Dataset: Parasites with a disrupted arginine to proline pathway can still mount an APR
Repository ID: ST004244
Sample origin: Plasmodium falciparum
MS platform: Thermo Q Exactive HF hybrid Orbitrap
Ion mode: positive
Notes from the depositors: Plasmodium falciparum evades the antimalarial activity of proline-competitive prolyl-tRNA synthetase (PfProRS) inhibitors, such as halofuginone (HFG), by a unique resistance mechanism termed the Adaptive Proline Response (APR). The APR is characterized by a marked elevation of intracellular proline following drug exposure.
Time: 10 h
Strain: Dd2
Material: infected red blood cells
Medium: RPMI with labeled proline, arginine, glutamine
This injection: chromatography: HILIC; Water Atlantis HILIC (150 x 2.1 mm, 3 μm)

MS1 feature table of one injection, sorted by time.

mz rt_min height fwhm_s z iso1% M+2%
448.232 2.11 3.6e6 2 1 23 4
315.133 2.11 2.5e6 3 1 18 -
163.133 2.11 2.5e6 4 1 10 5
279.093 2.11 2.2e6 2 1 18 -
297.132 2.11 1.9e6 5 1 17 -
282.278 2.11 6.6e5 3 1 22 -
101.060 2.11 6.2e5 2 - - -
361.138 2.11 6.1e5 3 1 27 -
324.289 2.11 5.5e5 2 1 23 -
211.133 2.11 5.4e5 8 - - -
298.273 2.11 5.2e5 2 - - -
133.065 2.11 5.0e5 4 - - -
345.144 2.11 4.6e5 3 1 19 -
251.164 2.11 4.2e5 4 - - -
141.091 2.11 4.0e5 6 - - -
375.154 2.11 3.9e5 2 - - -
326.304 2.12 3.6e6 2 1 20 -
226.180 2.12 3.2e6 2 1 12 -
431.205 2.12 3.0e6 2 1 26 5
244.190 2.12 2.8e6 2 1 14 -
255.112 2.12 2.4e6 3 - - -
603.534 2.12 2.3e6 2 1 43 8
301.117 2.12 2.2e6 2 1 15 -
601.518 2.12 1.5e6 3 1 46 -
181.026 2.12 1.3e6 3 - - -
333.144 2.12 1.3e6 2 1 16 -
214.180 2.12 8.9e5 2 1 11 -
171.149 2.12 8.9e5 15 - - -
198.076 2.12 6.5e5 2 - - -
183.101 2.12 6.4e5 8 - - -
198.052 2.12 6.3e5 2 - - -
212.164 2.12 5.5e5 2 - - -
95.085 2.12 5.4e5 3 - - -
107.070 2.12 4.7e5 4 - - -
109.101 2.12 4.5e5 6 - - -
153.091 2.12 4.3e5 7 - - -
314.304 2.12 4.0e5 2 - - -
377.170 2.12 4.0e5 2 - - -
316.284 2.12 4.0e5 2 - - -
577.518 2.12 1.2e6 3 1 44 10
313.273 2.12 1.1e6 3 1 20 -
207.159 2.12 9.5e5 10 - - -
575.502 2.12 8.0e5 3 1 42 -
172.133 2.12 7.3e5 4 1 14 -
155.106 2.12 4.9e5 6 - - -
377.044 2.12 4.2e5 2 1 21 -
147.931 2.13 1.5e6 2 - - -
188.957 2.13 1.5e6 3 - - -
149.931 2.13 1.4e6 3 - - -
190.957 2.13 1.4e6 3 - - -
599.503 2.13 7.2e5 3 1 42 -
217.107 2.13 4.0e5 3 - - -
385.345 2.13 3.8e5 3 1 32 -
158.027 2.14 2.1e6 2 1 8 -
339.288 2.14 8.9e5 3 1 25 -
638.571 2.14 4.2e5 3 1 53 -
158.027 2.15 2.2e6 1 - - -
216.085 2.15 1.2e6 11 - - -
118.065 2.15 1.0e6 17 1 10 -
141.000 2.15 8.4e5 8 - - -
728.168 2.15 7.1e5 5 1 46 34
369.351 2.15 5.7e5 3 1 39 -
179.040 2.19 4.6e5 12 - - -
285.046 2.19 4.6e5 10 - - -
250.987 2.20 2.2e6 5 - - -
340.046 2.20 1.1e6 12 - - -
446.053 2.20 8.2e5 10 - - -
713.065 2.20 7.9e5 10 - - -
444.056 2.20 7.7e5 11 - - -
711.068 2.20 7.0e5 10 - - -
336.052 2.20 6.6e5 12 - - -
499.056 2.20 5.3e5 10 - - -
177.043 2.20 4.9e5 12 - - -
715.062 2.20 6.9e5 10 1 8 54
342.043 2.20 5.3e5 10 - - -
338.049 2.21 1.3e6 12 - - -
448.050 2.21 5.2e5 10 - - -
391.052 2.21 3.8e5 11 - - -
250.987 2.23 2.6e6 3 - - -
158.027 2.25 1.2e6 2 - - -
163.133 2.25 9.6e5 2 - - -
100.075 2.28 3.6e6 4 - - -
250.987 2.30 3.0e6 3 - - -
163.133 2.30 9.1e5 3 - - -
158.027 2.31 1.2e6 2 - - -
118.065 2.31 5.9e5 1 - - -
100.075 2.32 3.5e6 2 - - -
250.987 2.32 3.2e6 3 - - -
163.133 2.34 8.8e5 6 - - -
197.173 2.34 4.8e5 3 - - -
100.076 2.34 3.6e6 2 - - -
158.027 2.37 1.2e6 4 - - -
186.221 2.37 2.4e6 3 - - -
119.086 2.38 4.2e5 5 - - -
250.987 2.39 3.4e6 3 - - -
74.096 2.39 4.7e5 3 - - -
158.027 2.41 9.6e5 2 - - -
265.003 2.41 1.8e6 12 - - -
186.221 2.41 2.1e6 2 - - -
102.128 2.42 8.6e5 3 - - -
158.027 2.43 1.1e6 2 - - -
163.133 2.43 7.7e5 5 - - -
118.065 2.43 5.8e5 3 - - -
100.075 2.44 3.6e6 2 - - -
250.987 2.44 3.7e6 3 - - -
102.128 2.44 1.0e6 2 - - -
74.096 2.44 4.7e5 3 - - -
195.088 2.47 1.5e6 4 - - -
194.154 2.47 4.8e5 4 - - -
100.075 2.48 3.6e6 3 - - -
250.987 2.48 3.5e6 3 - - -
118.065 2.48 5.6e5 2 - - -
195.088 2.50 1.9e6 2 - - -
118.065 2.50 5.5e5 2 - - -
158.027 2.51 1.1e6 4 - - -
195.088 2.51 1.9e6 10 1 9 -
102.128 2.51 1.5e6 6 - - -
153.077 2.51 6.5e5 7 1 6 -
194.154 2.51 4.6e5 11 1 16 -
448.232 2.52 5.9e5 2 1 26 -
197.173 2.52 5.6e5 4 - - -
301.118 2.53 1.5e6 4 1 17 -
315.133 2.53 1.5e6 2 1 20 -
681.648 2.53 1.1e6 2 1 47 10
333.144 2.53 7.9e5 6 1 19 -
172.169 2.53 6.3e5 2 1 9 -
199.180 2.53 6.1e5 2 1 11 -
183.078 2.53 4.7e5 2 - - -
328.320 2.53 1.3e6 2 1 22 -
326.305 2.53 1.1e6 2 1 24 -
300.289 2.54 2.6e6 2 1 19 2
226.180 2.54 2.8e6 2 1 15 -
244.190 2.54 2.5e6 2 1 15 -
214.180 2.54 1.1e6 2 1 13 -
199.188 2.54 1.1e6 41 1 6 -
207.159 2.55 2.6e6 2 1 12 5
118.065 2.55 5.4e5 2 - - -
200.164 2.55 4.1e5 3 1 11 -
212.164 2.55 4.9e5 3 1 11 -
250.987 2.56 3.1e6 1 - - -
279.093 2.56 1.1e6 3 1 20 -
118.065 2.56 5.5e5 2 - - -
186.221 2.57 2.6e6 5 - - -
102.128 2.57 1.4e6 5 - - -
201.232 2.57 4.2e5 15 1 17 -
74.096 2.58 5.5e5 8 - - -
250.987 2.58 3.3e6 1 - - -
100.075 2.60 3.5e6 3 - - -
74.096 2.60 5.9e5 8 - - -
250.987 2.62 3.4e6 2 - - -
186.221 2.62 2.9e6 3 - - -
102.091 2.62 5.1e5 6 - - -
197.173 2.63 5.5e5 5 1 9 -
171.149 2.64 1.7e6 2 - - -
100.075 2.65 3.5e6 1 - - -
158.027 2.65 1.1e6 3 - - -
118.065 2.65 5.8e5 10 - - -
100.075 2.66 3.4e6 1 - - -
197.173 2.66 5.0e5 5 - - -
250.987 2.67 3.5e6 4 - - -
172.133 2.67 1.0e6 4 1 10 -
100.075 2.67 3.8e6 3 - - -
102.128 2.67 1.2e6 6 - - -
163.133 2.67 4.5e5 4 - - -
171.149 2.68 2.5e6 5 1 10 -
194.154 2.68 4.1e5 2 - - -
361.138 2.69 9.0e5 16 1 21 -
186.221 2.69 3.1e6 4 - - -
194.154 2.70 4.1e5 3 - - -
250.987 2.73 3.0e6 1 - - -
158.027 2.74 1.4e6 3 - - -
102.128 2.75 1.0e6 2 - - -
197.173 2.76 5.2e5 4 - - -
194.154 2.76 4.0e5 2 - - -
100.075 2.76 3.6e6 4 - - -
172.133 2.76 5.4e5 12 - - -
250.987 2.77 3.0e6 3 - - -
74.096 2.77 5.5e5 4 - - -
163.133 2.77 4.1e5 2 - - -
186.221 2.77 3.3e6 5 - - -
102.128 2.77 9.9e5 14 - - -
195.088 2.78 1.3e6 11 - - -
179.128 2.78 4.3e5 3 - - -
158.027 2.79 1.1e6 4 - - -
163.133 2.79 4.7e5 2 - - -
144.982 2.79 4.5e5 1 - - -
251.185 2.80 6.4e5 13 - - -
118.065 2.80 5.5e5 2 - - -
100.075 2.80 3.5e6 2 - - -
250.987 2.81 3.0e6 2 - - -
652.152 2.81 1.1e6 12 1 36 27
179.128 2.81 5.6e5 3 - - -
170.117 2.81 5.5e5 11 - - -
614.180 2.81 5.5e5 13 - - -
118.065 2.81 5.3e5 1 - - -
697.209 2.81 4.3e5 10 1 37 30
651.144 2.81 4.3e5 11 - - -
118.065 2.83 5.9e5 3 - - -
197.173 2.83 5.5e5 1 - - -
186.221 2.84 3.6e6 2 - - -
74.096 2.84 4.7e5 7 - - -
163.133 2.84 4.1e5 2 - - -
158.027 2.84 1.2e6 5 - - -
195.088 2.87 9.9e5 2 - - -
194.154 2.87 4.3e5 2 - - -
100.075 2.87 3.7e6 5 - - -
250.987 2.87 3.1e6 4 - - -
179.128 2.87 5.8e5 3 - - -
163.133 2.87 4.2e5 2 - - -
113.034 2.89 4.2e5 4 - - -
100.076 2.89 3.4e6 1 - - -
193.143 2.89 5.0e5 8 - - -
100.075 2.90 3.7e6 2 - - -
195.088 2.90 9.6e5 2 - - -
199.188 2.90 7.7e5 24 1 7 -
163.133 2.90 4.9e5 3 - - -
158.027 2.90 1.2e6 2 - - -
118.065 2.90 5.8e5 3 - - -
118.065 2.92 6.5e5 1 - - -
113.034 2.92 4.8e5 2 - - -
250.987 2.93 3.3e6 4 - - -
197.173 2.93 5.5e5 5 - - -
179.128 2.93 5.4e5 2 - - -
120.045 2.93 8.3e5 2 - - -
216.085 2.94 8.5e5 22 - - -
197.173 2.94 4.7e5 2 - - -
193.143 2.95 5.9e5 3 - - -
179.128 2.95 4.9e5 3 - - -
158.027 2.96 1.2e6 3 - - -
193.143 2.98 4.9e5 4 - - -
74.096 2.98 4.4e5 3 - - -
158.027 2.98 9.8e5 1 - - -
250.987 2.99 3.6e6 3 - - -
194.154 2.99 4.1e5 8 - - -
163.133 2.99 4.5e5 2 - - -
127.050 2.99 4.3e5 3 - - -
74.096 3.01 4.8e5 2 - - -
195.088 3.01 1.2e6 6 - - -
102.128 3.01 7.4e5 1 - - -
120.045 3.02 1.5e6 5 - - -
194.154 3.02 4.2e5 1 - - -
100.075 3.05 3.7e6 3 - - -
125.090 3.05 1.7e6 3 - - -
195.087 3.05 1.2e6 3 - - -
153.077 3.05 4.1e5 20 - - -
197.173 3.05 5.7e5 5 - - -
163.133 3.05 4.6e5 3 - - -
194.154 3.05 4.2e5 4 - - -
74.096 3.06 4.4e5 13 - - -
74.060 3.07 7.6e5 12 - - -
163.133 3.07 4.1e5 1 - - -
158.027 3.08 1.3e6 6 - - -
100.075 3.08 3.7e6 2 - - -
158.027 3.09 1.3e6 4 - - -
113.034 3.09 5.8e5 1 - - -
199.189 3.10 6.6e5 1 - - -
195.087 3.10 1.1e6 2 - - -
102.128 3.10 7.0e5 6 - - -
197.173 3.10 5.4e5 5 1 9 -
192.051 3.11 1.1e6 4 - - -
683.193 3.11 4.1e5 13 - - -
113.034 3.11 7.4e5 1 - - -
127.050 3.12 6.8e5 11 - - -
100.075 3.13 3.6e6 2 - - -
120.044 3.13 2.3e6 6 1 7 -
192.051 3.13 1.6e6 2 - - -
195.087 3.13 1.2e6 6 - - -
338.049 3.13 6.3e5 39 - - -
630.190 3.13 6.1e5 12 - - -
216.085 3.14 7.4e5 3 - - -
171.149 3.15 4.1e5 47 - - -
192.051 3.15 1.7e6 3 1 8 -
113.034 3.15 1.3e6 4 1 4 2
118.065 3.15 6.2e5 15 - - -
102.128 3.16 6.8e5 1 - - -
347.123 3.16 5.0e5 7 - - -
163.133 3.16 4.5e5 6 - - -
100.075 3.17 3.5e6 2 - - -
158.027 3.17 1.2e6 1 - - -
102.128 3.17 6.6e5 5 - - -
165.112 3.17 6.5e5 14 - - -
446.053 3.17 3.9e5 39 - - -
113.034 3.18 7.6e5 1 - - -
194.154 3.19 4.4e5 18 - - -
100.075 3.20 3.5e6 9 - - -
685.173 3.22 3.9e5 27 - - -
125.090 3.22 1.4e6 1 - - -
158.027 3.22 1.3e6 3 - - -
125.090 3.24 1.5e6 2 - - -
74.352 3.24 1.4e6 2 - - -
195.087 3.24 7.5e5 3 - - -
632.170 3.24 7.3e5 28 1 46 -
697.209 3.24 7.0e5 7 1 41 -
74.463 3.24 5.4e5 1 - - -
141.000 3.27 5.4e5 15 1 9 5
616.204 3.27 4.1e5 9 1 37 -
158.027 3.28 1.1e6 1 - - -
186.221 3.28 2.9e6 2 - - -
118.065 3.28 6.2e5 9 - - -
74.352 3.29 1.2e6 6 - - -
158.027 3.30 1.2e6 2 - - -
650.156 3.30 6.7e5 24 - - -
654.148 3.31 3.2e6 24 - - -
74.352 3.31 1.4e6 5 - - -
657.202 3.31 6.7e5 12 - - -
154.042 3.31 5.7e5 19 - - -
74.574 3.31 4.4e5 8 - - -
167.293 3.31 4.3e5 20 - - -
154.044 3.31 4.1e5 21 - - -
74.463 3.32 5.5e5 9 - - -
195.088 3.32 6.7e5 8 - - -
158.027 3.33 1.3e6 2 - - -
667.184 3.34 3.1e6 25 - - -
615.183 3.34 1.6e6 22 - - -
653.141 3.34 1.1e6 18 - - -
616.201 3.34 4.2e5 6 1 38 -
158.027 3.37 1.3e6 3 - - -
118.065 3.39 5.4e5 2 - - -
74.352 3.39 1.5e6 4 - - -
655.152 3.39 1.3e6 24 1 21 -
668.187 3.39 1.3e6 24 1 24 -
668.146 3.39 6.3e5 26 1 41 35
616.145 3.39 4.6e5 16 - - -
74.574 3.39 4.1e5 21 - - -
186.221 3.39 3.5e6 2 - - -
100.075 3.41 3.3e6 9 - - -
186.221 3.42 3.6e6 3 - - -
158.027 3.43 1.3e6 5 - - -
125.090 3.44 1.5e6 3 1 4 -
74.352 3.45 1.3e6 8 - - -
118.065 3.45 6.3e5 4 - - -
669.191 3.45 5.1e5 2 - - -
667.139 3.46 8.3e5 27 - - -
666.132 3.47 8.1e5 16 - - -
102.128 3.48 4.2e5 2 - - -
196.169 3.48 3.5e6 7 - - -
194.154 3.49 4.4e5 9 - - -
141.000 3.50 4.8e5 1 - - -
163.133 3.51 4.4e5 16 - - -
102.128 3.51 4.4e5 1 - - -
74.352 3.51 1.1e6 13 - - -
125.090 3.51 1.1e6 2 - - -
195.088 3.51 8.7e5 9 - - -
74.352 3.51 6.8e5 8 - - -
187.225 3.52 5.2e5 2 - - -
141.000 3.52 4.6e5 2 - - -
102.128 3.52 4.5e5 2 - - -
158.027 3.53 1.3e6 2 - - -
114.091 3.54 2.3e6 1 - - -
158.027 3.55 1.2e6 2 - - -
141.000 3.57 4.5e5 1 - - -
197.173 3.57 4.6e5 2 - - -
118.065 3.58 5.9e5 3 - - -
250.987 3.59 4.5e5 5 - - -
674.133 3.59 6.4e5 15 - - -
102.128 3.59 5.7e5 7 - - -
115.095 3.62 1.5e6 2 - - -
250.987 3.62 6.2e5 2 - - -
141.000 3.62 4.6e5 5 - - -
195.088 3.63 9.3e5 8 - - -
100.076 3.63 3.2e6 2 - - -
125.090 3.63 6.5e5 2 - - -
100.075 3.64 3.4e6 2 - - -
196.169 3.64 3.6e6 5 - - -
250.987 3.66 8.7e5 2 - - -
163.133 3.66 4.4e5 7 - - -
115.095 3.66 1.7e6 5 - - -
158.027 3.67 1.1e6 2 - - -
102.128 3.68 5.3e5 1 - - -
196.169 3.68 3.5e6 4 - - -
102.128 3.70 5.1e5 2 - - -
250.987 3.71 9.5e5 3 - - -
199.189 3.71 5.8e5 1 - - -
158.027 3.71 1.3e6 4 - - -
216.085 3.71 8.2e5 8 - - -
100.076 3.73 3.2e6 1 - - -
102.128 3.73 5.0e5 8 - - -
118.065 3.74 5.8e5 2 - - -
100.075 3.76 3.3e6 1 - - -
115.095 3.76 1.6e6 4 - - -
141.000 3.76 4.6e5 4 - - -
100.076 3.77 2.9e6 1 - - -
158.027 3.77 1.2e6 2 - - -
100.075 3.78 3.3e6 2 - - -
250.987 3.78 1.3e6 1 - - -
216.085 3.78 8.2e5 4 - - -
196.169 3.79 3.5e6 6 - - -
158.027 3.79 1.2e6 1 - - -
100.075 3.80 3.5e6 3 - - -
118.065 3.80 5.8e5 4 - - -
673.695 3.82 4.8e5 15 2 79 -
158.027 3.82 1.3e6 3 - - -
141.000 3.82 4.9e5 5 - - -
118.065 3.83 6.0e5 1 - - -
196.170 3.83 3.3e6 1 - - -
163.133 3.84 4.6e5 9 - - -
194.154 3.84 4.1e5 11 - - -
196.169 3.85 3.4e6 2 1 11 1
118.065 3.85 5.9e5 4 - - -
250.987 3.86 1.5e6 4 - - -
